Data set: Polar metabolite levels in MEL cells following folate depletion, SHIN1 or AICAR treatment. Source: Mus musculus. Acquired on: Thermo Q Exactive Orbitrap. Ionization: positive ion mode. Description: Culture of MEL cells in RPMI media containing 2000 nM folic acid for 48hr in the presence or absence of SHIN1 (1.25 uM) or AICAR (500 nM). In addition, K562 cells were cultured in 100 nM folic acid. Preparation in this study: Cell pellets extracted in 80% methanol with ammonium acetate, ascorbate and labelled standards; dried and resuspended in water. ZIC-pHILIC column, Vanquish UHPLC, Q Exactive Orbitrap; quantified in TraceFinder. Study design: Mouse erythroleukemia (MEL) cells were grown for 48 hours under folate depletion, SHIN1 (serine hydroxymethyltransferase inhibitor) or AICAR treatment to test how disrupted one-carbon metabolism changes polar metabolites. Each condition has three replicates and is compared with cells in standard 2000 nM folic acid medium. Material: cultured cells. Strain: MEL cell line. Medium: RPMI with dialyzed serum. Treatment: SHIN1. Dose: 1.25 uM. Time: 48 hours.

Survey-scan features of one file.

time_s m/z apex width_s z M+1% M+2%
119 401.197 4.8e7 14 1 25 4
119 746.606 2.4e7 52 - - -
119 418.224 1.4e7 13 1 25 -
119 522.356 1.3e7 17 1 26 -
119 524.372 7.7e6 19 1 30 6
119 228.196 5.6e6 16 1 16 -
119 703.575 4.2e6 46 1 39 10
119 748.613 3.0e6 52 - - -
119 383.187 2.2e6 13 1 30 -
120 238.092 5.8e7 10 1 9 1
120 221.066 2.9e7 10 1 8 1
122 243.047 3.6e6 9 - - -
123 197.056 1.3e7 9 1 9 -
123 186.076 2.2e6 9 - - -
125 496.340 2.2e7 17 1 26 4
125 482.361 4.0e6 16 1 26 -
125 494.325 3.2e6 16 1 32 -
125 292.103 3.2e6 9 1 12 -
125 462.181 3.0e6 12 - - -
125 128.034 2.5e6 7 - - -
125 335.106 2.4e6 9 1 21 -
126 188.056 3.1e6 12 - - -
126 217.082 2.2e6 9 - - -
126 283.056 8.3e6 6 1 11 -
128 176.055 1.3e7 7 - - -
128 200.056 6.9e6 9 1 10 -
128 216.050 2.7e6 10 - - -
128 468.309 3.4e6 13 1 25 3
129 309.127 4.0e7 6 1 16 5
129 239.103 6.4e6 9 - - -
129 268.066 5.0e6 5 1 9 -
129 720.588 3.5e6 53 1 40 -
129 84.509 3.1e6 20 - - -
129 214.071 2.8e6 27 - - -
129 321.133 2.3e6 6 1 20 -
131 254.087 1.9e7 6 1 9 -
131 226.180 9.3e6 9 1 13 -
131 244.191 7.9e6 9 1 13 -
131 219.050 7.4e6 7 - - -
131 227.066 4.0e6 17 1 14 -
131 774.636 3.6e6 65 - - -
131 388.254 2.6e6 7 1 20 -
131 259.042 2.3e6 6 - - -
132 230.066 1.1e7 9 1 9 -
132 202.071 5.8e6 10 1 11 -
132 162.076 3.3e6 10 - - -
132 151.050 2.4e6 7 - - -
132 344.228 3.4e6 7 1 19 -
133 218.066 2.8e8 9 1 9 1
133 199.072 7.2e7 7 1 9 -
133 130.050 1.9e7 7 1 5 -
133 186.040 1.4e7 9 1 6 -
133 167.045 6.6e6 9 - - -
133 192.087 5.9e6 9 - - -
133 158.045 5.8e6 9 - - -
133 243.098 5.6e6 10 1 12 -
133 235.093 5.5e6 7 - - -
133 261.060 5.3e6 6 1 10 -
133 148.061 5.2e6 7 - - -
133 170.045 5.0e6 7 - - -
133 251.175 4.2e6 7 1 12 -
133 206.066 3.4e6 20 - - -
133 248.076 3.3e6 17 - - -
133 257.077 3.1e6 17 1 12 -
133 281.098 2.9e6 5 - - -
133 232.045 2.6e6 7 - - -
133 197.092 2.4e6 16 - - -
135 236.076 8.5e6 10 1 10 -
135 213.051 4.2e6 12 - - -
135 332.098 3.4e6 6 1 15 -
135 160.061 2.4e6 9 - - -
135 300.202 4.5e6 5 1 11 -
135 310.249 4.1e6 7 1 16 -
135 283.175 2.4e6 5 1 6 5
136 183.077 6.3e7 7 1 8 1
136 178.071 1.6e7 9 1 8 -
136 239.149 1.6e7 7 1 12 -
136 222.097 9.9e6 9 1 8 -
136 258.058 6.1e6 9 1 12 -
136 264.108 5.3e6 6 1 12 -
136 259.092 5.2e6 6 1 10 -
136 274.092 4.6e6 5 1 11 -
136 256.176 4.4e6 4 1 11 -
136 278.087 3.9e6 24 1 11 -
136 211.108 3.6e6 7 - - -
136 187.071 3.4e6 12 - - -
136 224.055 3.4e6 10 - - -
136 232.082 3.1e6 30 - - -
136 325.122 2.7e6 5 1 12 13
136 192.160 2.6e6 9 - - -
136 189.087 2.5e6 16 - - -
136 247.092 2.4e6 10 - - -
136 289.103 2.2e6 16 1 20 -
138 155.082 6.3e6 10 - - -
138 250.092 5.9e6 16 - - -
138 169.061 3.1e6 14 - - -
138 234.097 2.6e6 17 - - -
138 811.668 2.4e6 59 1 54 -
139 221.066 6.1e6 16 1 11 -
139 121.003 5.6e6 12 - - -
139 153.030 3.6e6 12 - - -
141 185.056 1.7e8 12 1 8 1
141 203.055 7.9e7 12 1 8 -
141 238.092 3.6e7 10 1 9 -
141 171.040 1.5e7 12 1 7 -
141 243.048 1.2e7 10 1 10 -
141 143.034 7.1e6 12 - - -
141 175.060 5.1e6 13 1 9 -
141 252.108 3.3e6 15 1 12 -
141 139.014 2.8e6 12 - - -
142 244.082 2.3e7 13 1 10 -
142 813.685 5.5e6 75 1 54 20
142 157.025 2.8e6 12 - - -
142 201.087 2.7e6 22 - - -
145 195.123 2.1e7 14 1 9 -
146 215.066 7.9e6 14 1 8 -
146 213.087 4.6e6 29 1 16 -
146 240.108 2.8e6 23 - - -
146 242.066 2.5e6 22 - - -
148 141.066 2.3e7 10 1 6 -
149 148.077 7.6e6 12 - - -
149 198.088 4.3e6 14 - - -
149 114.092 3.4e6 12 - - -
149 145.050 3.3e6 14 - - -
150 302.098 6.1e6 16 1 12 -
151 199.072 6.1e7 13 1 8 1
151 155.045 8.8e6 10 1 6 -
151 221.053 3.7e6 13 1 8 -
151 109.040 3.3e6 12 - - -
151 204.051 3.0e6 13 - - -
151 190.071 2.7e6 26 - - -
151 167.082 2.5e6 12 - - -
151 181.061 2.3e6 14 - - -
151 228.123 2.1e6 17 - - -
154 127.087 1.1e7 12 1 6 -
154 104.071 6.3e6 14 1 5 -
154 181.026 3.4e6 10 - - -
154 255.061 3.3e6 14 1 15 -
155 220.082 9.1e6 14 1 10 -
155 332.331 8.2e6 35 1 24 5
155 125.071 4.8e6 16 1 7 -
155 246.097 3.2e6 16 1 11 -
155 216.050 2.6e6 26 - - -
157 171.077 2.6e7 6 - - -
157 245.077 2.7e6 23 - - -
157 215.103 2.6e6 24 1 7 -
157 280.103 2.3e6 18 - - -
158 247.109 4.0e6 22 - - -
159 185.092 2.8e7 17 1 9 -
159 127.046 3.8e6 6 - - -
161 128.047 5.5e6 13 - - -
162 127.050 7.1e8 13 1 6 -
162 95.024 7.3e7 13 1 5 -
162 253.093 5.2e6 7 1 11 -
162 104.034 4.0e6 11 - - -
164 113.035 3.5e7 13 - - -
165 151.097 8.3e6 16 1 7 -
165 155.118 3.7e6 16 1 9 -
165 86.097 3.2e6 19 - - -
165 168.123 2.8e6 16 - - -
165 197.129 2.7e6 14 - - -
167 170.045 3.9e7 7 - - -
167 172.080 1.3e7 13 1 7 -
168 157.061 2.3e7 6 - - -
169 228.048 7.1e6 17 1 8 -
169 110.024 6.1e6 13 1 8 -
169 146.045 4.9e6 9 - - -
169 261.108 4.0e6 32 1 15 -
169 171.048 3.5e6 14 1 11 -
169 260.077 3.5e6 39 1 12 -
169 157.097 2.9e6 11 - - -
169 191.055 2.3e6 9 - - -
171 188.056 3.5e7 14 1 8 1
171 194.081 9.2e6 11 1 11 -
171 229.082 5.8e6 20 1 10 -
171 250.092 3.7e6 12 - - -
171 254.087 3.3e6 7 1 8 -
171 219.050 2.4e6 10 - - -
172 206.066 1.4e7 11 1 7 -
174 225.087 8.2e6 14 - - -
174 169.097 3.9e6 14 1 8 -
174 214.099 2.5e6 16 - - -
175 266.104 3.0e6 8 1 10 -
177 83.060 2.1e7 6 - - -
178 125.035 1.3e7 14 1 5 -
178 143.045 1.1e7 13 1 5 -
178 158.064 9.6e6 13 1 3 -
178 110.035 3.9e6 11 - - -
179 142.061 8.3e6 10 1 5 10
179 137.071 3.2e6 19 - - -
181 83.060 3.1e7 7 1 4 -
182 155.082 3.7e7 17 1 7 -
182 222.061 3.2e6 21 - - -
182 204.051 2.8e6 14 - - -
184 438.105 1.9e7 9 1 15 3
184 79.021 6.6e6 10 - - -
184 134.081 6.3e6 16 - - -
184 191.067 6.0e6 14 1 7 -
184 296.098 5.3e6 19 - - -
184 437.109 4.5e6 9 - - -
184 159.040 4.4e6 14 - - -
184 455.132 3.7e6 9 1 17 2
184 443.061 3.6e6 7 1 13 2
185 123.055 2.0e7 11 1 6 -
185 224.077 1.1e7 10 1 9 2
185 139.050 8.4e6 13 1 7 -
185 176.056 4.3e6 32 - - -
185 328.050 3.5e6 13 1 9 5
185 172.061 2.2e6 33 - - -
187 141.102 1.0e7 14 1 7 -
187 220.082 1.0e7 20 1 10 -
187 510.127 4.1e6 7 1 17 3
188 90.055 3.6e7 9 1 3 -
188 201.087 1.5e7 20 1 9 -
188 264.108 2.4e6 19 1 14 -
192 120.066 4.2e7 16 1 5 -
192 103.047 1.4e7 9 - - -
192 234.097 6.2e6 24 - - -
192 236.093 5.1e6 11 - - -
192 406.115 4.7e6 11 1 15 -
194 192.087 2.7e8 13 1 8 1
194 102.055 9.8e6 14 1 5 -
194 218.083 5.2e6 10 1 10 -
194 132.066 3.5e6 14 - - -
194 160.061 3.3e6 21 - - -
194 189.087 2.2e6 20 - - -
195 296.060 7.4e6 11 1 7 3
195 391.152 6.1e6 7 1 14 3
195 141.066 6.0e6 11 1 8 -
195 174.076 4.9e6 11 1 10 -
195 231.098 3.0e6 29 1 9 -
195 319.131 2.9e6 9 1 12 -
195 246.097 2.3e6 24 1 13 -
195 392.100 5.4e6 10 1 14 1
198 349.129 4.3e6 10 - - -
199 350.125 1.8e7 10 1 13 2
199 454.099 2.6e6 10 1 17 -
201 187.072 8.3e7 14 1 8 1
201 173.056 2.9e6 14 - - -
201 428.157 2.5e6 9 1 18 4
202 382.115 4.9e6 15 1 15 -
202 345.110 3.7e6 11 1 16 -
202 155.045 3.5e6 14 - - -
202 340.105 3.4e6 10 1 9 -
204 210.061 4.0e6 20 - - -
205 185.056 3.9e6 47 1 9 -
205 367.103 3.5e6 14 - - -
207 430.099 1.4e7 14 1 16 3
207 368.099 1.4e7 14 1 17 -
207 272.060 1.2e7 16 1 4 4
207 429.103 6.5e6 14 - - -
207 308.103 6.2e6 14 - - -
207 331.081 4.0e6 15 1 14 -
207 277.073 4.0e6 14 - - -
207 294.099 3.2e6 9 - - -
207 288.119 2.7e6 17 - - -
207 271.064 2.9e6 17 - - -
208 131.082 4.5e6 26 - - -
209 326.125 1.9e8 14 1 11 2
209 325.129 5.0e7 14 - - -
209 309.099 2.5e7 14 1 13 3
209 484.164 9.7e6 14 1 17 4
209 291.088 8.8e6 14 1 11 2
209 483.168 4.6e6 14 - - -
211 127.087 1.1e7 24 1 7 -
211 173.042 2.2e6 16 - - -
212 343.131 3.4e7 13 1 14 2
212 342.134 7.6e6 13 - - -
212 151.060 7.1e6 13 - - -
212 207.074 5.5e6 20 - - -
212 133.050 4.7e6 13 - - -
214 185.092 2.1e8 21 1 9 -
214 167.082 9.2e6 20 1 15 -
214 188.056 8.1e6 14 - - -
214 149.071 3.3e6 20 - - -
215 222.097 5.4e6 20 1 9 -
217 169.061 9.3e6 19 1 8 -
217 354.120 6.3e6 11 1 19 4
217 113.067 4.5e6 6 - - -
218 271.110 2.1e7 11 1 11 2
218 270.113 4.6e6 11 - - -
219 113.103 2.6e6 10 - - -
221 114.068 7.7e6 14 1 7 -
221 287.057 2.4e6 13 1 14 55
222 113.071 1.1e9 14 1 6 -
222 95.061 3.1e7 14 1 5 -
225 180.087 2.3e7 4 - - -
225 354.120 2.2e7 3 1 10 -
225 326.125 1.9e7 3 1 11 -
225 382.115 1.1e7 3 - - -
225 118.123 1.0e7 16 1 6 -
225 192.087 6.0e6 6 - - -
225 325.129 4.7e6 3 - - -
225 410.110 3.1e6 4 - - -
225 359.076 2.7e6 4 - - -
225 309.099 2.6e6 3 1 9 -
225 299.105 2.5e6 3 1 11 -
225 368.100 2.4e6 3 1 19 -
227 156.077 2.6e6 17 - - -
228 219.098 1.3e7 36 - - -
228 170.081 1.1e7 14 1 10 -
228 347.061 2.4e6 17 - - -
229 231.098 2.9e6 39 - - -
232 180.087 1.1e8 7 - - -
232 150.076 1.1e7 26 1 6 -
232 127.050 3.7e6 17 1 5 -
232 168.066 2.4e6 13 1 12 -
234 171.077 8.9e6 20 1 7 -
234 239.064 2.6e6 14 - - -
235 217.082 1.4e8 16 1 8 1
235 243.098 1.2e7 17 - - -
238 180.087 2.4e8 6 - - -
238 310.113 2.5e6 19 1 14 5
239 120.066 3.0e6 10 - - -
239 271.093 2.9e6 16 1 11 -
242 338.108 4.6e6 29 - - -
244 249.072 5.0e6 20 1 9 -
247 120.066 4.8e6 7 - - -
248 215.103 2.1e7 34 1 10 -
248 252.108 6.8e6 17 - - -
250 180.087 3.8e8 26 1 7 1
250 157.097 2.2e7 23 1 7 -
250 118.066 5.9e6 31 - - -
250 162.076 4.7e6 39 - - -
250 112.051 3.4e6 13 1 7 -
251 284.060 3.2e6 27 - - -
251 185.100 2.6e6 16 - - -
252 105.063 3.8e6 14 - - -
252 99.055 3.0e6 11 1 4 -
254 161.056 8.4e6 16 - - -
254 368.136 5.4e6 14 - - -
254 301.103 3.5e6 19 1 13 -
257 302.071 3.4e6 14 - - -
257 386.147 2.5e6 10 1 15 2
258 203.053 3.9e6 14 1 6 -
258 180.080 2.5e6 16 - - -
258 200.119 2.5e6 27 - - -
259 125.071 7.2e6 9 - - -
259 130.050 3.9e6 18 1 7 -
261 120.066 6.3e6 6 - - -
265 143.082 2.3e8 18 1 7 -
265 125.071 9.1e6 11 1 8 -
267 214.119 3.2e6 33 1 12 -
268 370.135 2.7e6 20 1 15 2
272 199.072 2.0e7 17 - - -
272 167.045 3.6e6 16 1 9 -
274 217.082 7.3e7 17 1 9 1
274 141.114 6.6e6 20 1 7 -
274 191.066 4.7e6 17 1 8 -
274 137.035 3.1e6 17 - - -
275 173.092 1.5e7 17 1 8 -
275 343.064 2.8e6 54 - - -
275 261.108 2.7e6 18 - - -
279 166.086 1.1e7 6 - - -
279 118.066 6.6e6 70 - - -
279 410.110 3.5e6 17 1 15 -
281 261.001 2.6e6 19 - - -
282 240.071 7.2e7 13 1 7 2
282 220.118 2.9e7 30 1 10 -
282 245.027 2.8e7 20 1 7 1
282 205.035 1.5e7 14 1 7 -
282 382.079 7.6e6 12 1 13 3
284 470.095 2.0e7 14 1 16 4
284 289.055 6.8e6 16 1 12 -
284 469.099 4.6e6 14 - - -
284 475.051 4.6e6 18 - - -
284 278.087 4.4e6 18 - - -
284 188.056 3.7e6 17 - - -
284 354.103 2.8e6 27 - - -
288 241.155 3.4e6 24 1 11 -
288 155.045 3.3e6 17 1 8 -
288 344.045 2.4e6 31 - - -
288 353.117 2.3e6 31 1 18 -
289 245.096 2.9e6 27 1 13 -
291 628.175 2.9e6 14 - - -
294 166.087 7.1e7 17 1 10 -
294 129.105 5.2e7 17 - - -
294 120.081 3.5e7 17 1 9 -
294 111.081 2.9e6 17 - - -
295 176.114 1.4e8 17 1 0 -
295 175.110 1.1e7 17 - - -
295 128.102 3.8e6 17 - - -
296 201.087 2.9e7 37 1 8 1
305 148.061 3.6e7 36 1 6 -
305 150.076 2.7e6 29 1 6 -
311 120.066 9.7e6 22 - - -
312 173.092 6.4e7 7 - - -
314 183.077 2.3e6 19 - - -
315 132.102 5.1e6 7 - - -
318 148.061 2.9e7 29 - - -
318 282.119 9.0e6 13 1 12 2
318 250.092 8.3e6 3 1 11 -
318 113.071 7.7e6 6 - - -
318 222.097 6.2e6 6 - - -
318 139.119 5.9e6 7 - - -
318 221.113 4.8e6 6 - - -
318 217.082 3.6e6 6 - - -
321 247.093 8.6e6 23 1 10 -
324 173.092 2.4e8 16 1 8 1
324 112.059 9.7e6 9 - - -
